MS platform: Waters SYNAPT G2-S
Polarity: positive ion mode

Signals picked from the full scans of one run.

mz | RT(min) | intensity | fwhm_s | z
180.086 | 7.90 | 5.4e2 | 6 | -
356.180 | 7.91 | 1.6e3 | 20 | -
304.139 | 7.91 | 1.5e3 | 6 | -
260.149 | 7.91 | 1.2e3 | 6 | -
211.071 | 7.91 | 1.1e3 | 20 | -
610.182 | 7.91 | 9.4e2 | 107 | -
423.196 | 7.91 | 8.4e2 | 4 | -
204.123 | 7.91 | 7.3e2 | 16 | -
357.070 | 7.91 | 6.8e2 | 16 | -
272.124 | 7.91 | 5.0e2 | 9 | -
290.134 | 7.93 | 1.2e3 | 7 | 1
170.081 | 7.93 | 1.1e3 | 21 | -
361.086 | 7.93 | 9.1e2 | 5 | -
252.021 | 7.93 | 7.1e2 | 7 | -
611.182 | 7.93 | 6.7e2 | 46 | -
276.143 | 7.95 | 2.0e3 | 8 | 1
271.128 | 7.95 | 1.8e3 | 5 | 1
311.121 | 7.95 | 1.7e3 | 5 | -
184.097 | 7.95 | 1.2e3 | 5 | -
238.070 | 7.95 | 1.2e3 | 8 | -
198.075 | 7.95 | 6.0e2 | 29 | -
226.119 | 7.95 | 5.6e2 | 17 | -
249.116 | 7.96 | 2.2e3 | 20 | -
327.094 | 7.96 | 1.9e3 | 5 | -
289.140 | 7.96 | 9.3e2 | 3 | -
242.065 | 7.96 | 8.5e2 | 7 | -
253.155 | 7.96 | 6.8e2 | 13 | -
212.091 | 7.96 | 6.4e2 | 7 | -
238.037 | 7.96 | 6.3e2 | 6 | -
194.080 | 7.96 | 5.3e2 | 14 | -
152.107 | 7.96 | 5.1e2 | 8 | -
211.108 | 7.96 | 4.8e2 | 5 | -
413.238 | 7.98 | 2.2e3 | 7 | 1
496.164 | 7.98 | 2.1e3 | 9 | 1
230.102 | 7.98 | 1.9e3 | 16 | -
302.159 | 7.98 | 1.8e3 | 6 | -
155.081 | 7.98 | 1.5e3 | 21 | -
517.093 | 7.98 | 9.3e2 | 5 | -
213.075 | 7.98 | 9.2e2 | 7 | -
638.304 | 7.98 | 5.3e2 | 8 | -
301.150 | 7.98 | 5.3e2 | 19 | -
381.116 | 7.98 | 4.5e2 | 20 | -
317.094 | 7.98 | 4.4e2 | 24 | -
598.284 | 8.00 | 4.5e2 | 9 | 1
144.066 | 8.02 | 2.0e3 | 6 | -
151.075 | 8.02 | 1.5e3 | 6 | -
344.133 | 8.02 | 1.5e3 | 7 | 1
290.086 | 8.02 | 1.5e3 | 8 | -
178.049 | 8.02 | 1.3e3 | 5 | -
511.249 | 8.02 | 1.3e3 | 21 | -
404.057 | 8.02 | 1.3e3 | 5 | -
168.102 | 8.02 | 1.2e3 | 9 | -
420.031 | 8.02 | 1.1e3 | 4 | -
160.039 | 8.02 | 7.8e2 | 5 | -
188.034 | 8.02 | 7.8e2 | 5 | -
201.066 | 8.02 | 6.8e2 | 7 | -
240.086 | 8.02 | 5.1e2 | 7 | -
288.083 | 8.02 | 4.6e2 | 16 | -
226.068 | 8.03 | 1.8e3 | 6 | -
259.092 | 8.03 | 1.3e3 | 18 | -
568.270 | 8.03 | 1.2e3 | 19 | -
212.102 | 8.03 | 9.3e2 | 7 | -
256.094 | 8.03 | 7.5e2 | 3 | -
273.075 | 8.03 | 6.1e2 | 12 | -
425.237 | 8.03 | 5.9e2 | 4 | -
598.280 | 8.03 | 5.8e2 | 11 | 1
365.143 | 8.03 | 5.4e2 | 12 | -
348.089 | 8.03 | 5.0e2 | 13 | -
184.060 | 8.03 | 4.7e2 | 14 | -
265.084 | 8.05 | 8.7e2 | 7 | -
268.129 | 8.05 | 6.0e2 | 10 | -
431.248 | 8.05 | 5.8e2 | 4 | -
109.076 | 8.05 | 4.6e2 | 7 | -
347.157 | 8.05 | 4.5e2 | 8 | -
176.092 | 8.07 | 1.8e3 | 7 | -
197.139 | 8.07 | 5.8e2 | 7 | -
279.093 | 8.07 | 5.3e2 | 59 | -
116.071 | 8.10 | 1.5e3 | 38 | -
312.154 | 8.10 | 1.2e3 | 16 | 1
300.154 | 8.10 | 8.6e2 | 7 | -
207.065 | 8.10 | 8.4e2 | 5 | -
270.101 | 8.10 | 7.8e2 | 20 | -
385.147 | 8.10 | 7.3e2 | 26 | -
541.259 | 8.10 | 5.9e2 | 20 | -
449.199 | 8.10 | 5.5e2 | 18 | -
328.089 | 8.10 | 5.0e2 | 6 | -
136.040 | 8.10 | 4.7e2 | 13 | -
225.074 | 8.10 | 4.4e2 | 14 | -
383.192 | 8.10 | 4.4e2 | 22 | -
126.022 | 8.11 | 7.8e2 | 11 | -
312.106 | 8.11 | 6.6e2 | 9 | -
192.032 | 8.11 | 5.8e2 | 7 | -
231.067 | 8.11 | 5.8e2 | 13 | -
527.160 | 8.11 | 4.6e2 | 9 | -
440.213 | 8.13 | 1.1e3 | 18 | 1
302.053 | 8.13 | 9.9e2 | 6 | -
238.038 | 8.13 | 9.4e2 | 6 | -
258.097 | 8.13 | 6.5e2 | 7 | -
155.070 | 8.13 | 5.7e2 | 10 | -
437.238 | 8.15 | 2.2e3 | 6 | 1
255.083 | 8.15 | 1.4e3 | 8 | -
227.101 | 8.15 | 9.4e2 | 14 | -
204.134 | 8.15 | 6.3e2 | 10 | -
413.238 | 8.16 | 1.9e3 | 9 | 1
142.050 | 8.16 | 1.6e3 | 6 | -
213.075 | 8.16 | 1.2e3 | 5 | -
210.037 | 8.16 | 5.8e2 | 8 | -
148.060 | 8.16 | 5.5e2 | 13 | -
129.055 | 8.16 | 5.3e2 | 5 | -
354.129 | 8.16 | 4.9e2 | 5 | -
171.076 | 8.18 | 1.2e3 | 17 | -
408.178 | 8.18 | 8.9e2 | 16 | -
170.045 | 8.18 | 6.3e2 | 13 | -
124.040 | 8.18 | 6.0e2 | 8 | -
258.108 | 8.18 | 5.6e2 | 20 | -
274.059 | 8.20 | 9.5e2 | 14 | -
302.134 | 8.20 | 9.2e2 | 19 | -
195.043 | 8.20 | 8.6e2 | 5 | -
542.256 | 8.20 | 8.2e2 | 19 | 1
241.048 | 8.22 | 2.2e3 | 5 | -
334.185 | 8.22 | 1.9e3 | 7 | -
360.128 | 8.22 | 1.7e3 | 6 | -
211.114 | 8.22 | 1.2e3 | 9 | -
439.141 | 8.22 | 7.4e2 | 7 | -
261.143 | 8.22 | 6.0e2 | 7 | -
211.143 | 8.22 | 5.7e2 | 14 | -
194.117 | 8.22 | 5.6e2 | 10 | -
143.082 | 8.22 | 5.4e2 | 14 | -
184.096 | 8.22 | 4.9e2 | 6 | -
126.055 | 8.23 | 2.4e3 | 59 | -
342.117 | 8.23 | 1.3e3 | 13 | -
317.170 | 8.23 | 9.6e2 | 6 | -
247.128 | 8.23 | 7.4e2 | 7 | -
347.155 | 8.23 | 6.9e2 | 6 | -
164.070 | 8.23 | 5.1e2 | 12 | -
309.144 | 8.23 | 4.7e2 | 15 | -
213.135 | 8.23 | 4.6e2 | 5 | -
318.167 | 8.23 | 4.5e2 | 16 | -
319.160 | 8.25 | 2.1e3 | 6 | -
302.053 | 8.25 | 1.6e3 | 6 | -
401.119 | 8.25 | 1.1e3 | 6 | -
315.083 | 8.25 | 9.5e2 | 47 | -
300.153 | 8.25 | 8.4e2 | 3 | -
471.182 | 8.25 | 4.7e2 | 18 | -
244.165 | 8.25 | 4.5e2 | 17 | -
281.123 | 8.25 | 4.4e2 | 13 | -
688.199 | 8.25 | 4.3e2 | 19 | -
196.060 | 8.27 | 2.4e3 | 22 | -
266.032 | 8.27 | 1.9e3 | 5 | -
271.059 | 8.27 | 1.5e3 | 6 | 1
213.086 | 8.27 | 1.4e3 | 19 | 1
410.166 | 8.27 | 1.3e3 | 17 | -
223.119 | 8.27 | 1.2e3 | 5 | -
447.091 | 8.27 | 1.1e3 | 5 | -
299.109 | 8.27 | 1.0e3 | 33 | 1
310.139 | 8.27 | 6.3e2 | 16 | -
198.037 | 8.27 | 5.8e2 | 8 | -
297.093 | 8.27 | 5.0e2 | 19 | -
325.136 | 8.27 | 5.0e2 | 7 | -
623.123 | 8.27 | 4.7e2 | 12 | -
342.203 | 8.27 | 4.5e2 | 4 | -
339.153 | 8.27 | 4.5e2 | 7 | -
232.099 | 8.27 | 4.5e2 | 21 | -
351.175 | 8.28 | 1.8e3 | 18 | 1
333.165 | 8.28 | 1.1e3 | 13 | -
258.096 | 8.28 | 1.0e3 | 5 | -
310.175 | 8.28 | 1.0e3 | 30 | -
195.076 | 8.28 | 6.0e2 | 15 | -
103.039 | 8.28 | 5.4e2 | 7 | -
276.107 | 8.28 | 5.2e2 | 6 | -
125.071 | 8.28 | 4.9e2 | 18 | -
210.087 | 8.30 | 2.4e3 | 7 | -
110.071 | 8.30 | 1.5e3 | 13 | -
156.077 | 8.30 | 9.8e2 | 17 | -
144.102 | 8.30 | 8.4e2 | 30 | -
111.055 | 8.30 | 7.4e2 | 7 | -
164.081 | 8.30 | 7.1e2 | 7 | -
387.222 | 8.30 | 5.8e2 | 5 | -
203.054 | 8.30 | 5.8e2 | 6 | -
115.039 | 8.30 | 5.0e2 | 9 | -
180.102 | 8.30 | 4.9e2 | 19 | -
180.076 | 8.30 | 4.8e2 | 9 | -
199.060 | 8.32 | 1.8e3 | 7 | -
217.070 | 8.32 | 1.6e3 | 6 | -
179.071 | 8.32 | 1.5e3 | 6 | -
129.066 | 8.32 | 1.1e3 | 7 | -
197.080 | 8.32 | 6.1e2 | 13 | -
181.108 | 8.32 | 5.4e2 | 8 | -
209.103 | 8.32 | 4.7e2 | 6 | -
761.225 | 8.32 | 4.5e2 | 10 | -
162.112 | 8.34 | 2.3e3 | 12 | -
281.113 | 8.34 | 8.2e2 | 8 | -
132.077 | 8.34 | 7.2e2 | 12 | -
328.185 | 8.34 | 4.5e2 | 6 | -
166.086 | 8.36 | 1.1e3 | 8 | -
270.063 | 8.36 | 1.0e3 | 8 | -
487.160 | 8.36 | 6.0e2 | 11 | -
323.126 | 8.36 | 5.5e2 | 5 | -
233.112 | 8.36 | 5.4e2 | 8 | -
745.266 | 8.36 | 5.1e2 | 8 | -
311.123 | 8.38 | 1.3e3 | 7 | -
455.115 | 8.38 | 1.2e3 | 7 | -
178.950 | 8.38 | 6.9e2 | 11 | -
491.079 | 8.38 | 6.7e2 | 14 | -
466.221 | 8.38 | 6.5e2 | 5 | -
439.136 | 8.38 | 5.9e2 | 5 | -
659.228 | 8.38 | 5.8e2 | 51 | 1
315.130 | 8.38 | 5.7e2 | 8 | -
223.118 | 8.40 | 1.9e3 | 5 | -
384.150 | 8.40 | 1.4e3 | 7 | -
237.134 | 8.40 | 1.1e3 | 7 | -
267.109 | 8.40 | 5.7e2 | 5 | -
366.138 | 8.40 | 4.6e2 | 4 | -
527.244 | 8.40 | 4.4e2 | 6 | -
543.130 | 8.42 | 1.3e3 | 14 | 1
376.196 | 8.42 | 8.1e2 | 6 | -
114.066 | 8.42 | 7.2e2 | 14 | -
329.060 | 8.42 | 5.7e2 | 6 | -
154.086 | 8.42 | 5.1e2 | 16 | -
527.156 | 8.43 | 1.4e3 | 9 | 1
347.070 | 8.43 | 1.2e3 | 6 | -
343.062 | 8.43 | 8.8e2 | 5 | -
258.144 | 8.43 | 5.0e2 | 12 | -
295.129 | 8.43 | 4.9e2 | 14 | -
835.243 | 8.43 | 4.9e2 | 32 | -
158.055 | 8.43 | 4.6e2 | 5 | -
762.217 | 8.43 | 4.4e2 | 33 | -
240.086 | 8.45 | 9.3e2 | 5 | -
140.034 | 8.45 | 9.0e2 | 5 | -
323.159 | 8.45 | 8.9e2 | 7 | -
145.050 | 8.45 | 8.2e2 | 19 | -
134.045 | 8.45 | 7.4e2 | 5 | -
325.112 | 8.45 | 7.4e2 | 7 | 1
686.199 | 8.47 | 1.5e3 | 99 | -
430.169 | 8.47 | 1.1e3 | 6 | -
432.115 | 8.47 | 5.8e2 | 5 | -
218.102 | 8.47 | 4.6e2 | 6 | -
386.067 | 8.47 | 4.5e2 | 6 | -
195.112 | 8.48 | 9.0e2 | 8 | -
232.139 | 8.48 | 6.2e2 | 10 | -
100.039 | 8.48 | 5.9e2 | 5 | -
304.152 | 8.50 | 1.9e3 | 6 | -
178.951 | 8.50 | 1.2e3 | 5 | -
472.193 | 8.50 | 1.1e3 | 8 | -
475.104 | 8.50 | 7.1e2 | 12 | -
208.169 | 8.50 | 5.0e2 | 41 | -
348.069 | 8.52 | 1.6e3 | 7 | -
834.236 | 8.52 | 1.4e3 | 67 | 1
233.113 | 8.52 | 6.9e2 | 5 | -
813.371 | 8.52 | 4.6e2 | 6 | -
330.117 | 8.54 | 1.3e3 | 7 | 1
162.076 | 8.54 | 1.2e3 | 6 | -
227.139 | 8.54 | 6.5e2 | 17 | -
137.060 | 8.55 | 1.1e3 | 14 | -
320.169 | 8.55 | 1.1e3 | 6 | -
263.160 | 8.55 | 9.6e2 | 17 | -
330.080 | 8.55 | 7.4e2 | 5 | -
210.076 | 8.55 | 5.0e2 | 13 | -
376.123 | 8.57 | 1.6e3 | 5 | -
655.275 | 8.57 | 1.2e3 | 8 | 1
245.149 | 8.57 | 1.1e3 | 16 | -
397.053 | 8.57 | 9.8e2 | 5 | -
184.108 | 8.57 | 9.7e2 | 9 | -
296.159 | 8.57 | 6.0e2 | 25 | -
381.078 | 8.57 | 5.6e2 | 8 | -
205.052 | 8.57 | 5.2e2 | 7 | -
154.050 | 8.57 | 5.0e2 | 7 | -
379.113 | 8.57 | 4.6e2 | 8 | -
473.176 | 8.59 | 2.3e3 | 5 | -
313.138 | 8.59 | 2.2e3 | 10 | 1
329.046 | 8.59 | 1.6e3 | 7 | -
268.136 | 8.59 | 1.5e3 | 19 | -
370.134 | 8.59 | 7.3e2 | 13 | -
189.087 | 8.59 | 6.5e2 | 8 | -
623.120 | 8.59 | 6.3e2 | 6 | -
187.144 | 8.59 | 5.2e2 | 11 | -
147.112 | 8.59 | 4.5e2 | 21 | -
429.185 | 8.59 | 4.3e2 | 6 | -
112.076 | 8.60 | 8.6e2 | 6 | -
749.282 | 8.60 | 8.4e2 | 5 | -
457.110 | 8.60 | 7.5e2 | 7 | -
487.155 | 8.60 | 6.7e2 | 39 | -
136.062 | 8.60 | 6.7e2 | 29 | -
655.268 | 8.60 | 6.6e2 | 10 | -
232.118 | 8.60 | 6.3e2 | 7 | -
293.169 | 8.60 | 5.7e2 | 11 | -
217.154 | 8.60 | 4.6e2 | 26 | -
472.190 | 8.63 | 2.1e3 | 8 | 1
306.111 | 8.63 | 1.1e3 | 7 | -
204.085 | 8.63 | 5.8e2 | 9 | -
199.020 | 8.63 | 5.3e2 | 6 | -
745.260 | 8.63 | 5.1e2 | 5 | -
129.018 | 8.63 | 4.9e2 | 7 | -
239.138 | 8.63 | 4.5e2 | 15 | -
483.241 | 8.63 | 4.4e2 | 5 | -
375.052 | 8.65 | 2.3e3 | 6 | -
391.025 | 8.65 | 2.2e3 | 6 | -
453.232 | 8.65 | 2.0e3 | 6 | 1
252.072 | 8.65 | 2.0e3 | 5 | -
299.149 | 8.65 | 1.9e3 | 44 | 1
141.018 | 8.65 | 1.1e3 | 6 | -
315.129 | 8.65 | 1.0e3 | 5 | -
329.144 | 8.65 | 9.9e2 | 6 | -
546.215 | 8.65 | 6.9e2 | 7 | -
353.154 | 8.65 | 5.2e2 | 7 | -
413.007 | 8.65 | 5.0e2 | 5 | -
156.065 | 8.67 | 1.1e3 | 26 | -
227.064 | 8.67 | 7.5e2 | 8 | -
291.130 | 8.67 | 5.4e2 | 14 | -
252.170 | 8.67 | 4.9e2 | 12 | -
227.109 | 8.67 | 4.5e2 | 22 | -
279.154 | 8.68 | 1.7e3 | 16 | -
130.050 | 8.68 | 1.6e3 | 7 | -
320.033 | 8.68 | 1.4e3 | 6 | -
362.368 | 8.68 | 9.7e2 | 29 | -
235.020 | 8.68 | 8.3e2 | 6 | -
286.139 | 8.68 | 5.7e2 | 15 | -
279.133 | 8.68 | 5.4e2 | 14 | -
177.033 | 8.70 | 1.8e3 | 8 | -
356.133 | 8.70 | 9.2e2 | 5 | 1
336.008 | 8.70 | 7.6e2 | 5 | -
474.172 | 8.70 | 6.4e2 | 4 | -
336.165 | 8.70 | 6.2e2 | 9 | -
243.134 | 8.70 | 5.8e2 | 9 | -
625.291 | 8.70 | 4.6e2 | 14 | -
226.070 | 8.72 | 1.8e3 | 5 | -
342.117 | 8.72 | 1.6e3 | 13 | -
231.097 | 8.72 | 1.2e3 | 14 | -
237.159 | 8.72 | 9.5e2 | 15 | 1
246.097 | 8.72 | 8.7e2 | 4 | -
834.227 | 8.72 | 6.7e2 | 8 | -
292.103 | 8.72 | 6.3e2 | 11 | -
249.107 | 8.72 | 5.1e2 | 4 | -
236.149 | 8.72 | 4.6e2 | 23 | -
290.157 | 8.72 | 4.4e2 | 10 | -
215.138 | 8.74 | 1.0e3 | 6 | -
365.106 | 8.74 | 7.5e2 | 14 | -
204.086 | 8.74 | 7.0e2 | 14 | -
284.085 | 8.74 | 5.5e2 | 8 | -
182.092 | 8.74 | 5.3e2 | 16 | -
228.097 | 8.75 | 1.1e3 | 12 | -
338.086 | 8.75 | 8.3e2 | 4 | -
284.160 | 8.75 | 7.6e2 | 7 | -
239.140 | 8.75 | 4.5e2 | 10 | -
247.092 | 8.75 | 4.4e2 | 19 | -
338.144 | 8.77 | 2.0e3 | 8 | 1
810.372 | 8.77 | 6.5e2 | 5 | -
368.180 | 8.77 | 6.4e2 | 15 | -
543.239 | 8.77 | 5.9e2 | 13 | -
298.100 | 8.77 | 5.8e2 | 17 | -
381.147 | 8.77 | 4.7e2 | 22 | -
198.087 | 8.77 | 4.4e2 | 8 | -
421.145 | 8.77 | 4.4e2 | 12 | -
243.097 | 8.79 | 1.1e3 | 25 | -
270.063 | 8.79 | 8.3e2 | 10 | -
253.154 | 8.79 | 7.4e2 | 23 | -
365.103 | 8.79 | 6.8e2 | 19 | -
219.097 | 8.79 | 6.4e2 | 5 | -
242.101 | 8.79 | 4.3e2 | 20 | -
319.149 | 8.80 | 1.1e3 | 5 | -
275.135 | 8.80 | 6.5e2 | 6 | -
610.283 | 8.80 | 5.5e2 | 18 | 1
527.198 | 8.80 | 5.4e2 | 14 | -
611.180 | 8.80 | 4.8e2 | 22 | -
334.337 | 8.82 | 1.2e3 | 42 | -
273.144 | 8.82 | 7.6e2 | 15 | -
277.139 | 8.82 | 6.6e2 | 13 | -
296.154 | 8.82 | 6.1e2 | 8 | -
533.218 | 8.82 | 4.3e2 | 5 | -
284.080 | 8.84 | 4.8e2 | 9 | -
262.101 | 8.86 | 7.6e2 | 8 | -
514.080 | 8.86 | 7.2e2 | 7 | -
173.056 | 8.86 | 6.3e2 | 13 | -
235.092 | 8.86 | 5.8e2 | 13 | -
263.013 | 8.86 | 5.3e2 | 6 | -
295.149 | 8.87 | 2.3e3 | 13 | -
274.102 | 8.87 | 1.5e3 | 14 | 1
217.082 | 8.87 | 1.3e3 | 7 | -
122.027 | 8.87 | 1.1e3 | 15 | -
195.025 | 8.87 | 8.2e2 | 15 | -
244.093 | 8.87 | 5.8e2 | 15 | -
322.148 | 8.87 | 5.7e2 | 17 | -
372.149 | 8.87 | 5.3e2 | 11 | -
153.999 | 8.87 | 4.4e2 | 7 | -
253.092 | 8.90 | 1.7e3 | 11 | -
254.149 | 8.90 | 1.2e3 | 14 | -
342.139 | 8.90 | 1.2e3 | 6 | -
259.128 | 8.90 | 1.1e3 | 10 | -
745.196 | 8.90 | 1.1e3 | 8 | 1
213.049 | 8.90 | 7.4e2 | 13 | -
228.170 | 8.90 | 6.8e2 | 15 | -
120.011 | 8.90 | 6.7e2 | 12 | -
504.191 | 8.90 | 6.3e2 | 7 | -
459.473 | 8.90 | 5.8e2 | 31 | -
110.071 | 8.90 | 5.3e2 | 10 | -
277.135 | 8.90 | 5.2e2 | 12 | -
247.139 | 8.90 | 4.8e2 | 12 | -
324.130 | 8.90 | 4.8e2 | 11 | -
133.097 | 8.92 | 2.3e3 | 12 | 1
254.076 | 8.92 | 2.1e3 | 7 | 1
